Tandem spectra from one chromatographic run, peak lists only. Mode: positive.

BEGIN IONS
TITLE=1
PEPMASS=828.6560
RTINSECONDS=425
770.6014 100
828.6548 16
184.0729 13
810.6754 1
END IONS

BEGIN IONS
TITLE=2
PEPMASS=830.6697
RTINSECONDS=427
772.6169 100
830.6711 20
184.0736 12
645.5781 2
771.6068 1
812.6847 1
END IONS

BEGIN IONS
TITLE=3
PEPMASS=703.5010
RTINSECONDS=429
339.2899 100
340.2936 98
562.5264 66
364.2621 52
365.2652 42
313.2748 42
314.2784 36
390.2773 21
391.2806 20
685.5341 9
END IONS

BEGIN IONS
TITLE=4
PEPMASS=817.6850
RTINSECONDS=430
759.6335 100
184.0746 22
632.5670 5
638.6044 3
782.6331 2
800.6472 2
631.5599 1
620.5883 1
END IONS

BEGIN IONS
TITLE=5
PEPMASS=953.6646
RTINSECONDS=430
759.6296 100
953.6566 15
184.0743 14
659.5950 3
END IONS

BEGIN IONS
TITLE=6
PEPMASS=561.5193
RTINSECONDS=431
561.5241 100
264.2700 23
279.2720 21
252.2751 8
93.0744 5
121.0998 5
282.2791 4
135.1184 3
81.0730 3
83.0882 3
END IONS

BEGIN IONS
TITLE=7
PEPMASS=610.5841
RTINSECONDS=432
610.5849 100
575.4921 31
592.5645 31
59.0646 24
264.2705 17
312.2619 11
574.5474 10
338.2804 9
339.2842 8
593.5044 8
END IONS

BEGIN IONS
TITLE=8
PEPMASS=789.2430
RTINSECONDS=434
184.0730 100
125.0002 7
185.0756 5
786.0785 5
86.0978 3
524.3694 2
754.6111 2
787.0855 2
END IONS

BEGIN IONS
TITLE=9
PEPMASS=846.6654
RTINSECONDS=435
788.6119 100
846.6620 15
184.0728 12
661.6001 2
END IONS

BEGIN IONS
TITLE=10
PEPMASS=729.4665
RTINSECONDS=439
339.2881 100
340.2919 85
390.2755 55
588.5395 53
391.2791 47
587.5365 10
462.2954 7
463.2988 7
711.5468 7
292.2987 4
END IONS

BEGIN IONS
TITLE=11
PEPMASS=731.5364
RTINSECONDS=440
590.5483 100
340.2907 86
341.2935 75
339.2868 46
391.2781 39
392.2814 37
342.2948 35
589.5439 21
390.2735 18
393.2835 17
END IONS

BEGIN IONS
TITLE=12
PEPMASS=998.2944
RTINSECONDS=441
998.2831 100
355.0678 23
371.0999 23
429.0878 15
445.1170 13
503.1024 7
341.0153 6
281.0509 5
963.2434 5
963.2119 3
END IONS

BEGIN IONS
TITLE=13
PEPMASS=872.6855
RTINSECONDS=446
814.6279 100
872.6801 20
184.0733 11
687.6196 2
END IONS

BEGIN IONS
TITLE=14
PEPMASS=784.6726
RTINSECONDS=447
766.6423 100
604.5888 34
603.5861 12
265.2711 12
264.2685 10
622.6055 8
586.5807 8
602.5836 4
765.6414 3
266.2753 3
END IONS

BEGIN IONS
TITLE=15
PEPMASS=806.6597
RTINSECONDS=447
748.6160 100
184.0732 17
626.5823 9
644.5931 2
264.2664 2
665.5910 2
262.2554 2
607.5598 2
628.6027 1
END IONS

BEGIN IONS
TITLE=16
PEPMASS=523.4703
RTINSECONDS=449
523.4742 100
256.2681 14
506.5110 10
463.0686 4
END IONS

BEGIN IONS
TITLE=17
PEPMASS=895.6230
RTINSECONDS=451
710.6110 100
895.6178 71
835.6633 66
653.6500 47
790.6666 29
815.7264 22
805.6229 21
837.6589 21
808.6296 15
652.6614 13
END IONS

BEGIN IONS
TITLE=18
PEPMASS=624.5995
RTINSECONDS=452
624.6022 100
353.2713 64
519.4376 24
589.5114 23
59.0634 22
547.4828 19
606.5806 16
519.4704 15
547.4712 15
381.2995 13
END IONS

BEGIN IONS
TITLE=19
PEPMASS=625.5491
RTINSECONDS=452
625.5569 100
548.4726 44
59.0618 44
354.2788 41
353.2785 18
379.2898 11
520.4423 9
382.3006 7
59.9294 4
END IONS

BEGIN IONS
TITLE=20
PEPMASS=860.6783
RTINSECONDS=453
802.6299 100
860.6793 29
184.0731 13
675.6210 2
800.0850 2
END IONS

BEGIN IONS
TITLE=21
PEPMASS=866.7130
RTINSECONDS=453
866.7094 100
790.6522 33
628.6004 15
808.6633 9
184.0732 5
610.5920 4
59.0633 4
264.2686 2
646.6117 2
262.2526 2
END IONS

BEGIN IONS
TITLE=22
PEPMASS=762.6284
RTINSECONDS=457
339.2885 100
730.5690 74
480.3062 63
184.0739 33
392.2909 25
565.5433 13
621.5753 11
583.5515 11
578.5764 11
564.5306 6
END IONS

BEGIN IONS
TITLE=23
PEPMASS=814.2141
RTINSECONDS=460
184.0737 100
795.6694 7
125.0006 6
811.0648 4
86.0985 3
185.0765 1
END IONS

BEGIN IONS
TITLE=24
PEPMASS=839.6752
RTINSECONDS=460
184.0737 100
821.6665 93
659.6075 37
780.5381 23
656.6169 16
656.6616 14
781.5859 14
641.6028 10
640.5791 9
643.6225 7
END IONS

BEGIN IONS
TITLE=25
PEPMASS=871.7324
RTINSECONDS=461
813.6816 100
184.0741 16
871.7328 12
END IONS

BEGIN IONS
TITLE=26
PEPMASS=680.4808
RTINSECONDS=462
663.4484 100
607.3852 38
551.3243 32
495.2641 26
680.4725 8
439.2027 7
383.1382 2
END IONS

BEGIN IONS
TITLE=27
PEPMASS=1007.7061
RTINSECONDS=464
813.6769 100
1007.7035 19
184.0721 13
END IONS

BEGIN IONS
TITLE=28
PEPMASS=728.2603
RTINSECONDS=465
339.2885 100
390.2581 20
337.2688 19
390.2721 10
END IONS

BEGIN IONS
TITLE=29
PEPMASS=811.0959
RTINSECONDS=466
648.6248 100
630.6143 90
264.2677 6
265.2711 4
629.6063 4
284.2929 4
612.6016 3
266.2780 3
792.6607 2
282.2804 2
END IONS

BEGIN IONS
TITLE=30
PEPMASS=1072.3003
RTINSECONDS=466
1072.2988 100
355.0701 18
371.1009 17
1037.2649 13
445.1165 12
429.0864 11
503.1031 7
341.0164 4
281.0515 3
299.0594 3
END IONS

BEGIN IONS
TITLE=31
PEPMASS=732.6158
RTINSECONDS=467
591.5651 100
340.2926 92
339.2888 60
341.2954 55
393.2947 45
392.2918 28
394.2975 27
590.5575 7
714.5662 6
308.3006 6
END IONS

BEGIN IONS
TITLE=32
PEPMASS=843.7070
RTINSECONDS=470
808.6626 100
184.0736 75
826.6735 49
646.6101 37
628.6007 28
185.0760 14
264.2683 8
840.9520 5
616.6002 5
664.6215 4
END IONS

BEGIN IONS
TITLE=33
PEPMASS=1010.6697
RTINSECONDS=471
816.6745 100
184.0735 11
815.6948 9
END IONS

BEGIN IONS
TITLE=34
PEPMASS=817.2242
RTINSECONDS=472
184.0743 100
185.0772 13
125.0011 4
814.0746 3
86.0985 1
815.6947 1
END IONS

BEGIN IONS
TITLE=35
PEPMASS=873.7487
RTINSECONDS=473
815.6958 100
184.0743 15
873.7459 14
688.6288 10
END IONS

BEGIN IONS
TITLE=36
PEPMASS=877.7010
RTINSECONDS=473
819.6542 100
877.6898 73
818.6464 27
184.0730 13
819.7252 13
694.5481 10
185.0752 5
868.6737 4
816.9990 3
869.6889 2
END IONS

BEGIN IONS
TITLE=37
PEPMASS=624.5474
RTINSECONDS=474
589.5178 100
337.2722 28
327.2878 25
624.5552 20
325.2704 16
606.6015 15
339.2852 13
265.2719 6
264.2676 5
339.2997 4
END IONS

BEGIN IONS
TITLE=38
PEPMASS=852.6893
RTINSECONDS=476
852.6805 100
834.6772 80
672.6262 26
654.6099 25
184.0738 6
264.2668 4
290.2873 4
690.6437 3
642.6074 3
656.6218 3
END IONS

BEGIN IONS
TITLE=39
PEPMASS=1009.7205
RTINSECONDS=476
815.6936 100
1009.7200 22
184.0734 11
END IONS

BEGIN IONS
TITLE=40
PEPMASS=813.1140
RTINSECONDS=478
794.6721 100
632.6223 36
265.2725 18
264.2684 17
614.6116 12
631.6180 11
630.6137 5
266.2758 5
650.6306 4
613.6064 4
END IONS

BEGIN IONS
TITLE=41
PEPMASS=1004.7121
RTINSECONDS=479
1004.7026 100
792.6640 46
195.0364 27
810.6743 20
630.6151 18
648.6218 5
612.5957 4
264.2678 3
116.9693 2
614.6075 1
END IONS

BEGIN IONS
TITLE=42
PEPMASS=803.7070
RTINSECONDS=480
641.6235 100
623.6136 63
184.0739 56
662.6044 19
640.6219 16
185.0769 12
622.6108 10
786.6665 5
768.6599 5
660.5999 5
END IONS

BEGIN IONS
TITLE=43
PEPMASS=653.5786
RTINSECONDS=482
653.5718 100
59.0633 31
382.3057 12
381.3005 10
635.6124 10
576.5055 7
548.4727 6
617.6074 5
354.2711 4
353.2720 2
END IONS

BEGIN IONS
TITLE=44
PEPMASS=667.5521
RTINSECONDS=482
649.6279 100
667.5611 21
648.6215 13
631.6177 7
59.0630 6
311.3170 5
292.3028 4
356.3505 3
310.3105 3
293.2954 2
END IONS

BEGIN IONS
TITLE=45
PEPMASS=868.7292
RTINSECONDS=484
868.7253 100
792.6686 31
630.6157 14
810.6782 8
184.0734 6
59.0636 4
262.2535 4
612.6067 3
648.6263 2
865.9399 1
END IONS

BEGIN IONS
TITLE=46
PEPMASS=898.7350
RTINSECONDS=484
898.7418 100
713.6417 67
838.6787 35
792.6708 9
822.6824 7
630.6194 7
793.6771 6
838.5736 6
599.4869 4
895.7720 3
END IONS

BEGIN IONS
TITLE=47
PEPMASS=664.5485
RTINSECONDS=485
342.3081 100
647.5491 74
343.3091 66
341.3042 51
629.5375 33
529.4587 21
288.2402 19
362.2769 19
363.2767 14
287.2378 13
END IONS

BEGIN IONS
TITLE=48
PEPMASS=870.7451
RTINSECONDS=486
870.7438 100
650.6409 24
812.6926 12
632.6302 10
59.0634 4
794.6748 2
685.6069 1
184.0728 1
END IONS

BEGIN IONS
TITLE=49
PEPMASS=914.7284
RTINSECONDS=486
856.6744 100
184.0735 11
832.6551 4
854.6353 3
650.6287 2
731.5781 2
END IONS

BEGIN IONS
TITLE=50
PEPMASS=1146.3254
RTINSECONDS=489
1146.3182 100
355.0693 11
445.1187 11
371.0998 10
1111.2899 8
429.0841 6
281.0551 3
503.0986 3
341.0161 3
1095.2288 2
END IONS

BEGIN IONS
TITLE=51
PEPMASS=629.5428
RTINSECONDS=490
629.5430 100
287.2352 20
611.5417 13
263.2595 9
262.2469 8
361.2787 8
265.2851 4
264.2701 4
203.1429 3
363.2937 3
END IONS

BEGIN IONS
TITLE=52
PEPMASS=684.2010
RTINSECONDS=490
684.2009 100
429.0883 30
341.0193 23
355.0692 12
359.0317 5
221.0814 4
400.9869 4
281.0535 4
207.0344 3
266.9958 2
END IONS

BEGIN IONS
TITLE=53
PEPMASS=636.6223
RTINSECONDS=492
618.6185 100
636.6266 37
264.2716 34
252.2630 8
600.5974 8
282.2765 6
354.3617 5
554.4767 3
601.5255 3
588.6033 2
END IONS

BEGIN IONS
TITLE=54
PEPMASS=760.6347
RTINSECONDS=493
619.5942 100
340.2944 61
339.2889 42
341.2963 31
421.3270 27
422.3304 22
420.3226 19
184.0735 17
618.5895 9
368.3243 9
END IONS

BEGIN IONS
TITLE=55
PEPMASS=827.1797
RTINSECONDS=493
808.6846 100
685.6065 45
646.6392 43
815.7083 27
816.6995 23
645.6251 22
778.5949 17
809.6971 16
644.6277 13
264.2731 13
END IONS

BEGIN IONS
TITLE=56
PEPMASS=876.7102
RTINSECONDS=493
818.6597 100
691.6526 53
184.0745 10
690.6456 9
689.6462 6
504.3450 4
735.6344 3
654.6232 3
687.6259 2
817.6903 2
END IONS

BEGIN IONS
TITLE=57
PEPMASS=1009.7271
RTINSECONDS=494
815.6940 100
1009.7239 18
844.6797 13
184.0740 11
816.3748 2
797.6892 1
813.0659 1
992.6245 1
END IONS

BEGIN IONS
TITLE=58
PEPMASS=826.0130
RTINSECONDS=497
807.6854 100
645.6331 35
262.2526 11
627.6238 11
263.2567 7
644.6285 6
663.6504 3
276.2674 2
629.6358 2
280.2660 2
END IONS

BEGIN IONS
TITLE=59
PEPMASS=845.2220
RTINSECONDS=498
184.0734 100
810.6781 7
125.0005 5
828.6878 5
841.9538 4
648.6237 3
86.0979 3
185.0759 2
630.6157 2
580.4319 1
END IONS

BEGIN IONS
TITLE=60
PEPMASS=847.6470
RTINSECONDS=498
812.6819 100
184.0734 73
830.6920 62
185.0764 26
650.6310 23
632.6231 19
186.0777 16
662.6135 10
649.6337 8
811.6799 7
END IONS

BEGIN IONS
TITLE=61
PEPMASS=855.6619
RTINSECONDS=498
844.6721 100
855.6636 94
837.6965 94
675.6459 28
657.6356 28
184.0735 14
807.5851 12
683.5840 7
674.6448 5
820.7084 5
END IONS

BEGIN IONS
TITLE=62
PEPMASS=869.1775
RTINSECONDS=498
867.6620 100
866.6545 91
844.6754 79
869.1655 77
809.5897 57
845.6702 53
184.0732 41
684.5923 32
685.5989 29
808.5984 22
END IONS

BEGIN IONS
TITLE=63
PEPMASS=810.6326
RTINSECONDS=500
630.6169 100
264.2682 47
648.6284 33
419.3524 28
792.6684 18
669.6149 14
632.6324 13
618.6160 13
392.2917 10
421.3670 8
END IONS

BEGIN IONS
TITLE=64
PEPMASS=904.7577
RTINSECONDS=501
846.6835 100
845.6836 13
184.0734 8
185.0757 1
END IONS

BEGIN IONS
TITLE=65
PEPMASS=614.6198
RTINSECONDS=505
579.5321 100
614.6210 47
264.2686 45
341.3035 43
313.2745 40
327.2882 10
239.2370 3
597.5518 3
313.3084 2
597.5381 2
END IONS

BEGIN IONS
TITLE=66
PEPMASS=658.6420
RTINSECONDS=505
658.6392 100
264.2679 53
640.6260 8
252.2726 6
640.6545 3
282.2696 2
585.5441 2
282.2815 1
END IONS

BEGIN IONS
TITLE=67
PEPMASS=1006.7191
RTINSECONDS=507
1006.7195 100
794.6840 36
195.0360 25
812.6934 17
632.6322 14
614.6208 3
989.7764 3
650.6379 2
264.2698 2
116.9694 2
END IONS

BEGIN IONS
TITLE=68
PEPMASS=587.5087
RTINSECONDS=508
587.5117 100
59.0633 48
195.0406 6
END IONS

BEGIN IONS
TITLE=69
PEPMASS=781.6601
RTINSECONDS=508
781.6588 100
721.5305 29
59.0634 8
661.5117 7
321.2104 7
604.6007 2
508.4162 2
746.6124 2
387.2949 2
549.4832 2
END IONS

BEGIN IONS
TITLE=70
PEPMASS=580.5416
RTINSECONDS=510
268.2993 100
580.5348 87
562.5877 85
312.3255 38
563.5376 11
531.5061 9
226.2495 8
286.3161 7
97.0992 6
563.5673 6
END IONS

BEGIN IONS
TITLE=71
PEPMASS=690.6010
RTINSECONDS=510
673.5699 100
690.5992 83
341.3053 54
655.5596 43
389.3031 38
315.2686 18
297.2576 9
575.4971 7
217.1930 4
203.1773 3
END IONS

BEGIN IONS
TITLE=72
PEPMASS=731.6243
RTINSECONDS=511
339.2906 100
340.2920 83
59.0632 42
392.2887 42
590.5533 38
393.2909 37
184.0766 19
463.2989 13
462.2848 10
392.2637 7
END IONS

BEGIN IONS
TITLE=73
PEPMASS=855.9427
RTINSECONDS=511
714.6432 100
820.6962 58
838.7062 39
184.0727 25
837.6881 18
658.6447 16
713.6442 8
676.6483 7
262.2545 6
675.6365 4
END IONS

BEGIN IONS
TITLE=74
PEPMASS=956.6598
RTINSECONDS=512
956.6592 100
898.7105 31
896.6387 5
897.7120 3
184.0749 2
896.5735 2
897.5963 2
576.4268 1
602.3088 1
906.6686 1
END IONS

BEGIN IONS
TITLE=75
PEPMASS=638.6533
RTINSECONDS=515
638.6567 100
59.0634 22
603.5323 22
620.6127 11
339.2916 5
603.5634 3
620.6478 3
339.2794 2
235.1646 1
328.3133 1
END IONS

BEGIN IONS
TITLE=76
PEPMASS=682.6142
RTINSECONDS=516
577.5071 100
408.3188 52
409.3215 48
384.3192 36
385.3208 29
576.5039 24
407.3132 23
383.3133 22
410.3340 7
575.5027 6
END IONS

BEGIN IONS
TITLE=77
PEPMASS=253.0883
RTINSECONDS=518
195.0362 100
116.9687 74
59.0628 37
253.0887 13
134.9798 8
152.9925 3
114.9520 3
88.9382 2
118.9847 2
110.9439 1
END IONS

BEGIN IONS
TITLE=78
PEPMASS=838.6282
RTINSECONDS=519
838.6332 100
658.6451 62
795.5878 24
675.6344 17
820.7131 14
676.6725 11
384.3854 8
292.2981 8
292.3159 7
676.6429 6
END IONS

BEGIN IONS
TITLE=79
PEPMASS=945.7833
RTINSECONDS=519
872.7057 100
184.0742 11
762.6320 9
945.7812 7
608.4659 6
920.7347 4
895.7029 3
887.7001 3
886.6478 3
894.6705 2
END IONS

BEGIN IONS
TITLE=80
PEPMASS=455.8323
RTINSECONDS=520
321.2106 100
339.2266 23
407.3155 23
455.8326 18
339.2122 13
163.0216 11
322.2130 2
319.1978 2
118.9257 1
END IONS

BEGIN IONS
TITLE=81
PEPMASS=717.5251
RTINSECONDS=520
717.5236 100
184.0728 39
282.2837 24
601.5106 7
125.0054 3
END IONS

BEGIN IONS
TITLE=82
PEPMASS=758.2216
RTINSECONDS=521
758.2161 100
281.0535 20
503.1073 14
429.0838 11
355.0739 7
341.0182 7
326.9667 5
221.0870 4
299.0641 4
415.0341 4
END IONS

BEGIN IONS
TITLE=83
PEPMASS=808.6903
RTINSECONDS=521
808.7007 100
264.2702 15
628.6389 10
646.6343 5
252.2619 2
646.6685 2
282.2867 2
382.4044 1
806.0768 1
628.5989 1
END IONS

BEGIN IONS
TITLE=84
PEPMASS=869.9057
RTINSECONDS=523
184.0736 100
866.6613 31
684.5959 24
807.6437 18
846.7009 18
125.0029 12
851.7214 11
686.6136 9
849.7035 8
848.6794 8
END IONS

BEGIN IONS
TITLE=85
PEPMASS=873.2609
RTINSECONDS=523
184.0742 100
125.0008 7
869.9052 6
608.4645 3
86.0981 3
185.0761 3
689.6447 1
504.3453 1
166.0635 1
END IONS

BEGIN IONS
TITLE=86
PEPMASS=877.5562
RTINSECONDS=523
873.7133 100
184.0736 90
872.7098 67
186.0781 36
874.7115 26
185.0781 22
692.6475 13
606.4692 13
187.0806 11
691.6555 10
END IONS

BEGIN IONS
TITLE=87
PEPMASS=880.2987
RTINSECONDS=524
872.7103 100
690.6569 47
696.6604 32
870.6578 21
551.4930 20
690.6361 16
820.6870 15
696.6361 13
184.0738 13
820.6486 11
END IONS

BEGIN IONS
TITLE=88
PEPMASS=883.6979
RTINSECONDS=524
872.7095 100
835.6161 13
883.6982 12
184.0735 11
711.6216 8
873.7115 4
689.6449 2
875.7134 2
874.7147 1
END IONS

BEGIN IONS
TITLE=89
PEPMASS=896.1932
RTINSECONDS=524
836.6205 100
712.6266 73
894.6887 22
690.6457 21
896.1910 12
711.6253 11
835.6144 10
837.6248 8
146.9827 8
689.6473 4
END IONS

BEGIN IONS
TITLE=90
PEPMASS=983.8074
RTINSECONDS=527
966.7836 100
983.7988 43
282.2796 35
308.2952 35
925.7388 27
587.5388 24
561.5224 21
280.2639 11
700.5253 9
589.5533 8
END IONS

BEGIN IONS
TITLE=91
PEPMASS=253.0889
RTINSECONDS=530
195.0359 100
116.9683 65
59.0631 36
253.0899 12
134.9792 6
114.9526 5
152.9881 2
88.9388 2
92.9298 1
110.9497 1
END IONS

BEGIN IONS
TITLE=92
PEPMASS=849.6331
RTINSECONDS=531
849.6361 100
689.6402 17
742.3558 5
684.3129 4
825.5845 3
578.5305 3
814.4847 2
59.0608 2
689.6720 2
687.5499 2
END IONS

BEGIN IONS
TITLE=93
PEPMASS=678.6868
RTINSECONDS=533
678.6863 100
59.0647 18
660.6628 15
264.2682 9
661.6024 6
563.5624 4
383.3131 3
660.6953 3
642.6693 2
264.2914 2
END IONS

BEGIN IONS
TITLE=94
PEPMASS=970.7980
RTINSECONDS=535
970.7853 100
912.7379 72
910.7072 23
894.7344 13
910.6797 8
863.5752 7
184.0731 6
910.5635 5
905.6360 5
541.2844 4
END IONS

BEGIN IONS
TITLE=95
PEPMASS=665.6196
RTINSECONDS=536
630.5648 100
577.5229 47
647.6512 36
59.0630 34
605.2980 20
383.3067 20
648.5494 15
531.3339 14
496.2741 14
429.3113 13
END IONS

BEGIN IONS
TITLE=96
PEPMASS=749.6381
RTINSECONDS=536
749.6376 100
59.0636 20
END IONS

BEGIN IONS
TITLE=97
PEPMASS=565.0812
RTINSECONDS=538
371.0553 100
195.0362 30
329.0063 22
310.9970 6
268.9487 3
353.0439 3
134.9838 2
159.0140 2
116.9680 2
192.8935 1
END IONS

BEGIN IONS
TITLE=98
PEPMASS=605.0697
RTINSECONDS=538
217.0168 100
411.0456 73
605.0783 17
393.0374 7
567.3175 3
END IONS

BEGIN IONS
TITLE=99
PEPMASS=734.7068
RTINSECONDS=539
601.5165 100
437.3623 79
435.3452 75
463.3770 44
573.4839 29
717.5980 11
547.4697 11
491.4049 5
263.2362 5
489.3930 4
END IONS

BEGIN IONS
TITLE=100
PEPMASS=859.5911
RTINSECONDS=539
680.6801 100
184.0735 73
842.6769 56
195.0374 46
674.6118 39
588.4637 32
842.7337 24
587.4563 18
562.4398 17
842.7089 14
END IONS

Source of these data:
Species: Mus musculus
Sample: genotype: db/m control; method: positive ion mode; material: Sciatic Nerve; health: control
Data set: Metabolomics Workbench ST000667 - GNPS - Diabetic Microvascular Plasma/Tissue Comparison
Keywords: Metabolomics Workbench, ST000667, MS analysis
